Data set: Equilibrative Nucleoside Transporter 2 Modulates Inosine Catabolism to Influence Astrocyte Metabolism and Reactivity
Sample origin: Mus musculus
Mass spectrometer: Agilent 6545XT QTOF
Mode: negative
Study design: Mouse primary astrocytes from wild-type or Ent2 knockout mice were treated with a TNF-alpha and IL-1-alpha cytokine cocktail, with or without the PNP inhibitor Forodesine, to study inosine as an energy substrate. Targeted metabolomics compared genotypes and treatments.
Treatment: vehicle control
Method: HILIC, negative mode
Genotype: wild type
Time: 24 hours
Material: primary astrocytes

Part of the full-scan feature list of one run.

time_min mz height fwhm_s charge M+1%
5.55 140.0 5.4e3 4 - -
5.55 238.0 6.7e2 3 - -
5.60 338.1 1.3e3 3 - -
5.62 185.0 2.0e3 3 - -
5.62 73.0 6.8e2 4 - -
5.63 85.0 4.4e2 26 - -
5.65 101.0 1.0e3 3 - -
5.67 129.0 2.1e3 15 - -
5.67 147.0 1.6e3 14 - -
5.67 362.6 1.5e3 2 - -
5.67 103.0 7.3e2 7 - -
5.68 726.1 2.2e3 2 1 30
5.68 425.1 4.3e2 3 - -
5.70 403.0 1.3e3 3 - -
5.72 280.0 4.5e2 6 - -
5.73 168.0 3.8e3 6 - -
5.73 242.1 7.9e2 5 - -
5.73 59.0 4.0e2 9 - -
5.75 87.0 1.2e4 15 1 3
5.75 191.0 1.1e4 16 - -
5.75 111.0 9.2e3 15 1 6
5.75 85.0 7.1e3 15 1 5
5.75 610.1 6.0e2 3 - -
5.78 192.0 7.8e2 15 - -
5.80 174.9 1.7e3 10 - -
5.80 337.0 5.9e2 13 - -
5.80 295.0 1.7e3 12 1 21
5.80 234.9 6.2e2 9 - -
5.84 592.1 1.1e3 3 - -
5.85 154.9 4.9e2 10 - -
5.85 165.0 5.3e2 5 - -
5.85 173.0 4.5e2 18 - -
5.86 294.0 4.6e2 10 - -
5.89 579.0 1.5e4 2 1 10
5.90 543.9 1.7e3 6 - -
5.90 588.0 4.3e2 4 - -
5.90 506.0 6.7e4 5 1 6
5.90 426.0 1.1e3 5 - -
5.90 528.0 9.9e2 6 - -
5.90 158.9 4.5e2 4 - -
5.91 240.1 3.1e3 4 1 13
5.91 217.0 5.9e2 7 - -
5.91 196.1 5.4e2 3 - -
5.92 320.1 1.4e4 3 1 11
5.92 302.1 8.8e3 3 1 9
5.92 110.0 2.2e3 4 - -
5.92 216.1 1.5e3 4 - -
5.92 128.0 4.5e2 3 - -
5.92 172.1 4.4e2 2 - -
5.97 273.0 4.6e2 5 - -
5.99 85.0 4.6e3 12 - -
5.99 234.9 7.0e2 6 - -
6.00 174.9 1.4e3 6 - -
6.02 592.6 4.6e2 2 - -
6.03 435.1 4.9e2 14 - -
6.05 436.1 2.0e3 3 1 14
6.05 442.0 1.4e3 4 - -
6.05 259.0 1.1e3 3 - -
6.05 422.1 8.0e2 2 - -
6.07 173.0 4.6e2 7 - -
6.07 194.9 4.6e2 12 - -
6.10 59.0 4.1e2 8 - -
6.10 173.1 5.0e2 3 - -
6.11 173.0 1.2e3 7 - -
6.12 85.0 3.2e3 4 - -
6.12 154.9 1.0e3 8 - -
6.13 197.0 4.3e2 5 - -
6.13 136.9 3.9e2 3 - -
6.16 403.6 8.1e2 4 - -
6.16 128.0 4.0e2 4 - -
6.17 483.0 2.7e3 4 - -
6.17 305.1 2.6e3 5 - -
6.18 272.1 1.2e3 4 - -
6.18 649.1 8.4e2 5 - -
6.18 305.6 7.4e2 4 - -
6.18 742.1 4.5e2 3 - -
6.19 611.1 4.1e4 5 1 14
6.20 306.1 1.0e3 5 - -
6.20 633.1 6.9e2 5 - -
6.20 304.1 5.0e2 4 - -
6.24 230.5 6.9e2 2 - -
6.24 462.1 4.9e2 2 - -
6.24 435.1 4.6e2 9 - -
6.34 79.0 6.9e3 2 - -
6.34 535.1 9.1e2 3 - -
6.35 482.0 1.0e3 5 - -
6.43 145.1 2.0e3 6 - -
6.47 77.0 1.5e3 212 - -
6.48 85.0 2.0e3 5 - -
6.48 295.0 6.4e2 7 - -
6.49 79.0 6.4e3 3 - -
6.49 522.0 2.1e3 5 - -
6.49 435.1 4.3e2 7 - -
6.62 234.0 4.4e2 15 - -
6.64 85.0 8.9e2 3 - -
6.64 79.0 4.2e3 2 - -
6.67 85.0 7.6e2 6 - -
6.69 216.1 4.1e2 4 - -
6.81 79.0 3.2e3 13 - -
6.81 159.1 4.5e2 5 - -
